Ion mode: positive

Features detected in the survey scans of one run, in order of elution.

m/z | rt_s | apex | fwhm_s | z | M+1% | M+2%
477.779 | 389 | 1.1e4 | 3 | - | - | -
590.332 | 389 | 1.0e4 | 6 | - | - | -
451.211 | 389 | 8.3e3 | 5 | - | - | -
728.934 | 389 | 8.3e3 | 3 | 2 | 86 | -
507.283 | 389 | 7.9e3 | 5 | - | - | -
449.781 | 389 | 7.3e3 | 4 | - | - | -
897.554 | 389 | 7.2e3 | 3 | 1 | 46 | 32
460.499 | 389 | 7.0e3 | 3 | - | - | -
870.484 | 389 | 6.4e3 | 3 | 1 | 47 | -
288.638 | 389 | 6.2e3 | 5 | - | - | -
836.497 | 389 | 5.6e3 | 4 | 2 | 85 | -
415.189 | 389 | 4.9e3 | 4 | - | - | -
506.781 | 389 | 4.7e3 | 3 | - | - | -
260.658 | 389 | 1.8e4 | 3 | 2 | 34 | -
474.227 | 389 | 1.8e4 | 4 | - | - | -
251.152 | 389 | 1.1e4 | 5 | - | - | -
494.216 | 389 | 1.1e4 | 4 | - | - | -
805.004 | 389 | 6.3e3 | 3 | 2 | 92 | -
496.215 | 389 | 5.1e3 | 4 | - | - | -
624.295 | 389 | 4.9e3 | 4 | - | - | -
247.630 | 390 | 8.7e3 | 5 | - | - | -
506.276 | 390 | 1.3e4 | 5 | - | - | -
257.598 | 390 | 1.0e4 | 3 | - | - | -
323.134 | 390 | 6.9e3 | 8 | 2 | 37 | -
644.262 | 390 | 6.4e3 | 6 | - | - | -
327.287 | 390 | 5.6e3 | 4 | - | - | -
645.274 | 390 | 4.7e3 | 7 | - | - | -
321.209 | 391 | 2.4e4 | 1 | - | - | -
198.939 | 391 | 1.6e4 | 1 | - | - | -
101.948 | 391 | 1.3e4 | 1 | - | - | -
167.992 | 391 | 9.2e3 | 2 | - | - | -
548.374 | 391 | 6.7e3 | 3 | 1 | 30 | -
564.297 | 391 | 5.7e3 | 3 | 1 | 33 | -
445.333 | 391 | 5.3e3 | 23 | - | - | -
400.303 | 391 | 5.2e3 | 14 | - | - | -
784.574 | 391 | 4.8e3 | 6 | - | - | -
572.369 | 391 | 2.8e4 | 3 | - | - | -
525.301 | 391 | 1.1e4 | 8 | - | - | -
594.351 | 391 | 9.5e3 | 3 | 1 | 35 | -
300.992 | 391 | 8.6e3 | 5 | - | - | -
363.318 | 391 | 5.7e3 | 4 | - | - | -
480.535 | 392 | 1.1e4 | 2 | - | - | -
428.335 | 392 | 7.3e3 | 19 | 1 | 30 | -
427.303 | 392 | 6.6e3 | 15 | - | - | -
305.661 | 392 | 5.2e3 | 3 | - | - | -
472.360 | 392 | 6.6e3 | 31 | 1 | 29 | -
625.388 | 392 | 7.5e3 | 3 | - | - | -
784.582 | 392 | 5.0e3 | 4 | - | - | -
406.273 | 393 | 2.1e4 | 4 | 1 | 23 | -
301.141 | 393 | 5.8e3 | 5 | - | - | -
361.233 | 393 | 1.9e4 | 31 | 1 | 28 | -
399.179 | 393 | 9.2e3 | 3 | - | - | -
411.092 | 393 | 1.1e4 | 3 | 1 | 37 | 28
143.996 | 393 | 1.1e4 | 31 | - | - | -
533.383 | 394 | 1.1e4 | 9 | - | - | -
167.012 | 394 | 8.4e3 | 30 | - | - | -
637.261 | 395 | 6.5e3 | 6 | 1 | 33 | -
562.243 | 395 | 6.4e3 | 7 | - | - | -
546.274 | 395 | 6.2e3 | 3 | 1 | 31 | -
319.136 | 395 | 4.9e3 | 4 | 2 | 33 | -
61.008 | 395 | 7.5e3 | 32 | - | - | -
621.296 | 395 | 6.5e3 | 6 | 1 | 29 | -
440.410 | 396 | 3.4e4 | 3 | 1 | 26 | 5
252.640 | 396 | 1.3e4 | 4 | - | - | -
461.231 | 396 | 1.1e4 | 4 | - | - | -
512.309 | 396 | 6.5e3 | 2 | 2 | 51 | -
358.365 | 396 | 6.3e3 | 3 | 1 | 24 | 21
395.275 | 397 | 8.1e3 | 3 | - | - | -
546.337 | 397 | 6.1e3 | 2 | - | - | -
808.582 | 397 | 1.0e4 | 3 | - | - | -
165.991 | 397 | 7.8e3 | 2 | - | - | -
292.300 | 397 | 3.0e4 | 4 | 1 | 21 | -
482.233 | 397 | 2.2e4 | 5 | - | - | -
725.554 | 397 | 1.4e4 | 4 | 1 | 33 | 19
520.232 | 397 | 1.3e4 | 4 | 1 | 48 | 47
965.562 | 397 | 1.2e4 | 3 | 1 | 48 | 23
780.540 | 397 | 1.1e4 | 5 | 1 | 43 | -
502.761 | 397 | 7.4e3 | 3 | 1 | 23 | -
465.923 | 397 | 6.6e3 | 3 | - | - | -
475.298 | 397 | 5.7e3 | 2 | 2 | 63 | -
632.216 | 397 | 5.4e3 | 6 | 1 | 39 | -
273.663 | 398 | 2.8e4 | 3 | 2 | 27 | -
243.647 | 398 | 2.4e4 | 4 | - | - | -
270.605 | 398 | 1.6e4 | 4 | - | - | -
441.208 | 398 | 1.6e4 | 4 | 1 | 22 | -
310.309 | 398 | 1.2e4 | 5 | 1 | 21 | -
446.301 | 398 | 1.0e4 | 4 | 1 | 23 | -
505.319 | 398 | 6.9e3 | 3 | 2 | 53 | -
390.275 | 398 | 6.1e3 | 4 | 1 | 36 | -
518.320 | 398 | 5.5e3 | 4 | - | - | -
443.247 | 398 | 2.1e4 | 4 | - | - | -
565.254 | 398 | 1.1e4 | 5 | - | - | -
244.146 | 398 | 9.0e3 | 5 | - | - | -
810.583 | 398 | 6.8e3 | 4 | - | - | -
244.645 | 398 | 5.3e3 | 3 | - | - | -
528.342 | 398 | 1.9e4 | 3 | 1 | 21 | -
309.279 | 398 | 1.8e4 | 3 | - | - | -
272.656 | 398 | 1.1e4 | 4 | 2 | 34 | -
485.280 | 398 | 7.0e3 | 3 | 2 | 49 | -
806.566 | 398 | 6.9e3 | 10 | - | - | -
468.528 | 398 | 5.7e3 | 2 | - | - | -
293.664 | 399 | 1.7e4 | 3 | 2 | 33 | -
463.212 | 399 | 6.7e3 | 4 | - | - | -
253.633 | 399 | 1.4e4 | 4 | 2 | 24 | -
490.287 | 399 | 1.1e4 | 3 | 1 | 24 | -
375.249 | 399 | 7.4e3 | 3 | - | - | -
736.481 | 400 | 7.7e3 | 4 | 1 | 45 | 18
510.585 | 400 | 1.1e4 | 3 | - | - | -
283.661 | 400 | 6.4e3 | 3 | - | - | -
594.306 | 401 | 9.7e3 | 3 | 1 | 30 | -
766.530 | 401 | 6.7e3 | 4 | 1 | 41 | -
283.657 | 401 | 6.1e3 | 3 | - | - | -
722.503 | 402 | 9.0e3 | 5 | 1 | 41 | -
692.457 | 402 | 7.5e3 | 4 | - | - | -
305.269 | 402 | 2.7e4 | 3 | 1 | 19 | -
349.294 | 402 | 1.6e4 | 4 | - | - | -
371.273 | 402 | 3.1e4 | 4 | 1 | 23 | 4
350.325 | 402 | 3.0e4 | 4 | 1 | 19 | -
305.266 | 402 | 2.7e4 | 4 | 1 | 19 | -
565.257 | 402 | 5.3e3 | 4 | - | - | -
151.096 | 403 | 7.6e3 | 3 | - | - | -
394.350 | 403 | 6.4e3 | 4 | - | - | -
293.609 | 403 | 5.2e3 | 3 | 2 | 39 | -
228.233 | 403 | 1.3e4 | 4 | - | - | -
678.473 | 403 | 1.1e4 | 4 | 1 | 39 | 11
245.635 | 404 | 1.8e4 | 6 | 2 | 26 | -
447.217 | 404 | 9.0e3 | 5 | 1 | 21 | -
648.435 | 404 | 6.5e3 | 5 | 1 | 36 | -
474.294 | 404 | 1.9e4 | 4 | - | - | -
634.449 | 404 | 1.4e4 | 5 | 1 | 34 | 10
452.530 | 404 | 9.3e3 | 3 | - | - | -
490.261 | 404 | 8.9e3 | 3 | - | - | -
494.357 | 405 | 9.7e3 | 3 | 1 | 24 | -
604.410 | 406 | 6.2e3 | 4 | 1 | 30 | -
590.425 | 406 | 1.5e4 | 5 | 1 | 34 | -
255.943 | 406 | 7.2e3 | 20 | - | - | -
142.977 | 407 | 2.1e4 | 30 | - | - | -
546.398 | 407 | 1.4e4 | 5 | 1 | 33 | -
128.019 | 407 | 6.2e3 | 31 | - | - | -
349.273 | 407 | 1.2e4 | 4 | 1 | 26 | -
394.271 | 408 | 4.8e3 | 3 | 1 | 28 | -
512.302 | 408 | 8.5e3 | 7 | - | - | -
502.373 | 408 | 7.6e3 | 5 | 1 | 29 | -
507.328 | 408 | 6.6e3 | 4 | - | - | -
239.966 | 408 | 5.4e3 | 11 | - | - | -
560.383 | 408 | 5.1e3 | 3 | 1 | 38 | -
110.008 | 408 | 1.2e4 | 30 | - | - | -
536.371 | 409 | 1.5e4 | 6 | - | - | -
533.386 | 409 | 9.6e3 | 20 | - | - | -
184.002 | 409 | 7.7e3 | 19 | - | - | -
265.253 | 409 | 7.6e3 | 3 | - | - | -
644.375 | 409 | 5.8e3 | 5 | 1 | 29 | -
406.261 | 409 | 4.9e3 | 14 | - | - | -
125.084 | 409 | 7.4e3 | 21 | - | - | -
463.302 | 409 | 6.0e3 | 6 | - | - | -
134.117 | 409 | 5.2e3 | 31 | - | - | -
380.248 | 409 | 4.8e3 | 3 | - | - | -
430.388 | 409 | 1.6e4 | 3 | 1 | 24 | -
360.361 | 409 | 1.0e4 | 4 | 1 | 26 | -
419.275 | 410 | 6.2e3 | 5 | - | - | -
375.250 | 410 | 5.8e3 | 9 | 1 | 20 | -
245.635 | 410 | 2.3e4 | 4 | 2 | 25 | -
447.217 | 410 | 1.2e4 | 4 | 1 | 18 | -
280.300 | 410 | 5.9e3 | 4 | 1 | 23 | -
474.295 | 411 | 3.0e4 | 4 | 1 | 21 | -
452.530 | 411 | 1.9e4 | 3 | - | - | -
810.593 | 411 | 6.0e3 | 18 | - | - | -
324.288 | 411 | 5.9e3 | 3 | - | - | -
346.268 | 411 | 5.9e3 | 4 | - | - | -
574.392 | 411 | 5.3e3 | 4 | 1 | 31 | -
494.361 | 412 | 8.2e3 | 3 | 1 | 30 | -
507.265 | 412 | 7.3e3 | 7 | 1 | 38 | -
523.234 | 412 | 7.1e3 | 7 | - | - | -
780.547 | 412 | 7.1e3 | 10 | 1 | 37 | -
313.272 | 412 | 1.0e4 | 8 | 1 | 23 | -
450.281 | 412 | 6.2e3 | 3 | - | - | -
262.123 | 412 | 5.6e3 | 4 | 2 | 27 | -
260.641 | 413 | 3.1e4 | 4 | - | - | -
454.390 | 413 | 2.0e4 | 3 | 1 | 30 | -
520.272 | 413 | 1.7e4 | 3 | 1 | 25 | -
477.227 | 413 | 1.2e4 | 4 | - | - | -
261.137 | 413 | 9.9e3 | 3 | - | - | -
482.546 | 413 | 7.6e3 | 3 | - | - | -
125.087 | 413 | 7.3e3 | 3 | - | - | -
562.329 | 414 | 6.6e3 | 3 | - | - | -
323.637 | 414 | 5.9e3 | 4 | 2 | 39 | -
234.040 | 414 | 5.0e3 | 6 | - | - | -
524.602 | 414 | 2.0e4 | 3 | - | - | -
240.099 | 414 | 6.1e3 | 2 | - | - | -
608.321 | 415 | 1.3e4 | 4 | 1 | 37 | -
184.073 | 415 | 1.1e4 | 4 | - | - | -
490.329 | 415 | 9.0e3 | 4 | 1 | 25 | -
290.664 | 415 | 5.4e3 | 4 | 2 | 25 | -
312.362 | 415 | 5.1e3 | 4 | - | - | -
609.322 | 415 | 4.7e3 | 3 | - | - | -
185.114 | 415 | 6.3e3 | 30 | - | - | -
494.320 | 415 | 4.9e3 | 4 | - | - | -
400.379 | 415 | 4.9e3 | 5 | 1 | 30 | -
625.391 | 416 | 7.2e3 | 27 | 1 | 36 | -
115.963 | 416 | 9.2e3 | 44 | - | - | -
125.083 | 417 | 7.9e3 | 7 | - | - | -
255.942 | 417 | 5.4e3 | 9 | - | - | -
399.770 | 417 | 8.9e3 | 24 | - | - | -
239.966 | 417 | 5.2e3 | 5 | - | - | -
478.327 | 418 | 1.7e4 | 5 | 1 | 27 | -
225.911 | 418 | 1.1e4 | 29 | 1 | 17 | -
371.265 | 418 | 9.8e3 | 15 | 2 | 46 | -
184.003 | 418 | 6.4e3 | 3 | - | - | -
234.040 | 418 | 5.6e3 | 3 | - | - | -
229.142 | 418 | 4.7e3 | 7 | - | - | -
309.203 | 418 | 8.3e3 | 3 | - | - | -
125.086 | 418 | 7.8e3 | 6 | - | - | -
413.268 | 418 | 5.3e3 | 16 | - | - | -
450.288 | 418 | 6.4e3 | 14 | 1 | 22 | -
548.294 | 419 | 5.8e3 | 3 | 1 | 27 | -
282.635 | 419 | 5.0e3 | 3 | - | - | -
234.037 | 419 | 5.4e3 | 6 | - | - | -
299.255 | 419 | 4.7e3 | 3 | - | - | -
387.206 | 419 | 9.5e3 | 3 | - | - | -
508.337 | 419 | 7.9e3 | 3 | - | - | -
343.286 | 419 | 5.1e3 | 6 | - | - | -
285.241 | 420 | 2.4e4 | 4 | 1 | 17 | -
367.319 | 420 | 4.9e3 | 4 | - | - | -
780.550 | 420 | 2.3e4 | 2 | 1 | 41 | -
399.216 | 420 | 1.3e4 | 3 | - | - | -
628.381 | 420 | 1.0e4 | 4 | 1 | 30 | -
321.240 | 420 | 9.4e3 | 4 | 1 | 22 | -
828.550 | 420 | 7.4e3 | 2 | 1 | 38 | -
441.186 | 420 | 7.1e3 | 3 | 1 | 27 | -
572.367 | 420 | 1.6e4 | 2 | - | - | -
448.290 | 420 | 1.4e4 | 3 | - | - | -
809.583 | 420 | 1.2e4 | 3 | - | - | -
804.544 | 420 | 8.5e3 | 3 | 1 | 40 | -
867.538 | 420 | 8.0e3 | 2 | 1 | 48 | -
588.255 | 420 | 7.6e3 | 4 | - | - | -
403.231 | 420 | 5.9e3 | 4 | - | - | -
302.614 | 420 | 5.7e3 | 4 | - | - | -
753.579 | 420 | 5.0e3 | 2 | - | - | -
338.341 | 421 | 1.3e4 | 2 | - | - | -
151.032 | 421 | 8.0e3 | 1 | - | - | -
538.242 | 421 | 3.0e4 | 4 | 1 | 24 | 37
550.384 | 421 | 2.0e4 | 3 | 1 | 25 | -
566.275 | 421 | 1.9e4 | 4 | 1 | 34 | -
518.253 | 421 | 1.5e4 | 4 | - | - | -
411.766 | 421 | 8.9e3 | 3 | 2 | 42 | -
529.254 | 421 | 7.4e3 | 3 | 2 | 47 | -
377.232 | 421 | 4.8e3 | 3 | - | - | -
310.309 | 421 | 3.7e4 | 4 | 1 | 20 | -
493.310 | 421 | 3.4e4 | 6 | 2 | 30 | -
269.643 | 421 | 2.6e4 | 4 | - | - | -
504.533 | 421 | 2.6e4 | 3 | - | - | -
464.532 | 421 | 2.0e4 | 3 | - | - | -
483.949 | 421 | 1.7e4 | 3 | - | - | -
273.163 | 421 | 1.6e4 | 4 | - | - | -
985.608 | 421 | 1.4e4 | 3 | 1 | 55 | 25
421.270 | 421 | 1.0e4 | 4 | 1 | 20 | -
290.141 | 421 | 9.8e3 | 5 | - | - | -
370.364 | 421 | 9.5e3 | 5 | 1 | 25 | -
520.772 | 421 | 9.0e3 | 4 | - | - | -
760.924 | 421 | 8.1e3 | 3 | 2 | 75 | -
271.984 | 421 | 6.9e3 | 3 | - | - | -
512.283 | 421 | 6.8e3 | 4 | 2 | 79 | -
279.612 | 421 | 5.3e3 | 4 | - | - | -
730.533 | 421 | 5.3e3 | 12 | - | - | -
963.636 | 422 | 3.1e4 | 3 | 1 | 47 | 15
500.243 | 422 | 1.2e4 | 4 | - | - | -
781.952 | 422 | 7.4e3 | 3 | 1 | 42 | -
252.649 | 422 | 6.5e3 | 5 | 2 | 46 | -
459.216 | 422 | 5.3e3 | 5 | - | - | -
443.249 | 422 | 4.8e3 | 5 | - | - | -
468.439 | 422 | 9.7e3 | 3 | 1 | 29 | -
514.331 | 422 | 2.1e4 | 3 | 2 | 73 | -
531.309 | 422 | 1.2e4 | 3 | 2 | 63 | -
541.291 | 422 | 1.0e4 | 4 | 2 | 53 | -
500.798 | 422 | 6.0e3 | 3 | - | - | -
533.311 | 423 | 7.6e3 | 2 | 2 | 54 | -
291.646 | 423 | 6.8e3 | 4 | - | - | -
794.988 | 423 | 6.4e3 | 3 | 2 | 84 | -
627.469 | 423 | 2.5e4 | 3 | 1 | 33 | -
526.178 | 423 | 2.1e4 | 3 | - | - | -
184.072 | 423 | 1.8e4 | 5 | - | - | -
273.670 | 423 | 1.2e4 | 4 | 2 | 55 | -
528.913 | 423 | 9.6e3 | 3 | - | - | -
311.163 | 423 | 8.9e3 | 4 | 2 | 36 | -
553.323 | 423 | 6.5e3 | 3 | - | - | -
546.774 | 423 | 2.9e4 | 4 | - | - | -
282.673 | 423 | 2.6e4 | 3 | 2 | 27 | -
530.376 | 423 | 1.4e4 | 4 | - | - | -
294.187 | 423 | 1.3e4 | 4 | 2 | 44 | -
552.330 | 423 | 1.3e4 | 3 | 2 | 49 | -
535.857 | 423 | 1.3e4 | 3 | 2 | 41 | -
805.023 | 423 | 1.1e4 | 3 | 2 | 99 | -
396.381 | 423 | 8.3e3 | 3 | 1 | 28 | -
808.022 | 423 | 7.5e3 | 3 | 1 | 72 | -
375.215 | 423 | 5.1e3 | 4 | 3 | 49 | -
290.665 | 424 | 3.3e4 | 4 | - | - | -
631.328 | 424 | 2.7e4 | 5 | 1 | 23 | -
646.275 | 424 | 2.0e4 | 5 | 1 | 48 | 20
625.310 | 424 | 1.6e4 | 4 | - | - | -
535.355 | 424 | 1.2e4 | 3 | 1 | 45 | -
592.345 | 424 | 1.1e4 | 5 | 1 | 37 | 25
554.333 | 424 | 8.9e3 | 4 | 2 | 65 | -
303.191 | 424 | 8.0e3 | 5 | 2 | 45 | -
546.898 | 424 | 7.3e3 | 2 | - | - | -
630.300 | 424 | 5.4e3 | 4 | - | - | -
323.638 | 424 | 1.5e4 | 5 | 2 | 33 | -
626.301 | 424 | 1.0e4 | 5 | 1 | 20 | -
315.650 | 424 | 6.5e3 | 5 | 2 | 42 | -
614.336 | 424 | 8.5e3 | 4 | 1 | 31 | -
332.625 | 425 | 7.6e3 | 5 | - | - | -
478.329 | 426 | 6.8e3 | 8 | - | - | -
215.093 | 427 | 5.2e3 | 48 | - | - | -
503.243 | 427 | 6.3e3 | 4 | - | - | -
234.040 | 427 | 5.8e3 | 7 | - | - | -
530.320 | 428 | 2.6e4 | 3 | 1 | 25 | -
273.650 | 428 | 1.1e4 | 3 | - | - | -
367.320 | 428 | 1.1e4 | 4 | - | - | -
125.086 | 428 | 8.6e3 | 11 | - | - | -
625.391 | 428 | 6.6e3 | 2 | - | - | -
531.319 | 428 | 6.0e3 | 3 | - | - | -
311.258 | 428 | 3.4e4 | 4 | 1 | 20 | -
237.219 | 428 | 2.4e4 | 4 | 1 | 17 | -
425.266 | 428 | 1.8e4 | 3 | 1 | 24 | -
403.285 | 428 | 1.1e4 | 3 | 1 | 24 | -
294.670 | 429 | 2.7e4 | 4 | - | - | -
413.220 | 429 | 2.5e4 | 3 | 1 | 25 | -
184.111 | 429 | 2.5e4 | 4 | 2 | 25 | -
329.269 | 429 | 2.4e4 | 3 | 1 | 21 | -
351.249 | 429 | 1.1e4 | 4 | 1 | 18 | -
219.210 | 429 | 9.5e3 | 4 | 1 | 18 | -
634.334 | 429 | 6.7e3 | 3 | 1 | 40 | -
430.211 | 429 | 5.0e3 | 4 | - | - | -
193.115 | 429 | 4.9e3 | 5 | - | - | -
550.625 | 429 | 1.2e4 | 3 | - | - | -
475.278 | 429 | 6.8e3 | 5 | - | - | -
234.037 | 429 | 6.2e3 | 3 | - | - | -
706.524 | 429 | 5.5e3 | 4 | - | - | -
488.356 | 430 | 2.3e4 | 6 | - | - | -
493.312 | 430 | 1.8e4 | 11 | - | - | -
339.286 | 430 | 7.2e3 | 8 | 1 | 26 | -
428.333 | 430 | 6.1e3 | 10 | - | - | -
261.130 | 430 | 5.1e3 | 4 | - | - | -
406.262 | 430 | 4.8e3 | 8 | - | - | -
507.273 | 430 | 1.6e4 | 3 | - | - | -
605.548 | 430 | 5.9e3 | 12 | - | - | -
149.082 | 431 | 4.7e3 | 8 | - | - | -
399.771 | 431 | 7.9e3 | 6 | - | - | -
197.172 | 431 | 1.8e4 | 58 | - | - | -
359.150 | 432 | 2.4e4 | 3 | 1 | 23 | -
325.202 | 432 | 1.6e4 | 3 | 1 | 31 | 25
357.142 | 432 | 7.0e3 | 7 | - | - | -
409.164 | 432 | 5.6e3 | 3 | - | - | -
427.304 | 432 | 4.7e3 | 16 | - | - | -
347.196 | 432 | 1.1e4 | 3 | 1 | 19 | -
829.539 | 432 | 5.1e3 | 3 | - | - | -
588.341 | 432 | 5.0e3 | 5 | - | - | -
285.221 | 432 | 3.6e4 | 3 | 1 | 20 | -
267.210 | 432 | 1.1e4 | 4 | - | - | -
753.582 | 432 | 8.2e3 | 8 | - | - | -
388.393 | 432 | 6.0e3 | 3 | 1 | 35 | -
547.355 | 432 | 5.6e3 | 4 | - | - | -
479.244 | 432 | 4.8e3 | 5 | - | - | -
811.599 | 433 | 1.1e4 | 5 | 1 | 54 | -
867.543 | 433 | 9.7e3 | 3 | - | - | -
422.725 | 433 | 6.7e3 | 3 | 1 | 40 | -
513.268 | 433 | 5.7e3 | 3 | 2 | 65 | -
496.285 | 433 | 4.9e3 | 3 | 2 | 71 | -
522.248 | 433 | 3.4e4 | 5 | 1 | 26 | 46
300.288 | 433 | 1.3e4 | 3 | - | - | -
581.364 | 433 | 1.0e4 | 43 | - | - | -
244.651 | 433 | 9.3e3 | 1 | 2 | 52 | -
567.270 | 433 | 7.6e3 | 6 | - | - | -
507.240 | 433 | 4.7e3 | 2 | - | - | -
253.652 | 433 | 2.2e4 | 3 | 2 | 30 | -
953.618 | 433 | 1.2e4 | 3 | 1 | 60 | 40
478.325 | 433 | 1.1e4 | 14 | - | - | -
502.258 | 433 | 1.1e4 | 5 | 1 | 18 | -
463.254 | 433 | 1.0e4 | 5 | - | - | -
425.302 | 433 | 7.2e3 | 3 | 1 | 27 | -
926.548 | 433 | 7.0e3 | 3 | 1 | 50 | 31
991.581 | 433 | 6.6e3 | 3 | - | - | -
427.258 | 433 | 5.7e3 | 2 | - | - | -
467.940 | 433 | 3.2e4 | 4 | - | - | -
392.292 | 433 | 2.7e4 | 4 | 1 | 20 | -
469.111 | 433 | 2.3e4 | 3 | - | - | -
477.315 | 433 | 2.3e4 | 4 | 2 | 48 | -
456.403 | 433 | 2.2e4 | 3 | 1 | 32 | -
486.807 | 433 | 1.2e4 | 2 | - | - | -
987.565 | 433 | 1.1e4 | 3 | 1 | 46 | 63
975.607 | 433 | 1.0e4 | 4 | 1 | 52 | -
534.300 | 433 | 9.9e3 | 6 | 1 | 40 | -
716.593 | 433 | 9.8e3 | 3 | 1 | 54 | -
282.140 | 433 | 8.3e3 | 2 | - | - | -
468.106 | 433 | 6.9e3 | 2 | - | - | -
447.282 | 433 | 6.7e3 | 5 | - | - | -
504.778 | 433 | 6.4e3 | 4 | 1 | 37 | -
736.935 | 433 | 6.3e3 | 3 | 2 | 82 | -
744.577 | 433 | 5.4e3 | 7 | - | - | -
450.332 | 434 | 2.4e4 | 3 | - | - | -
265.166 | 434 | 1.4e4 | 4 | - | - | -
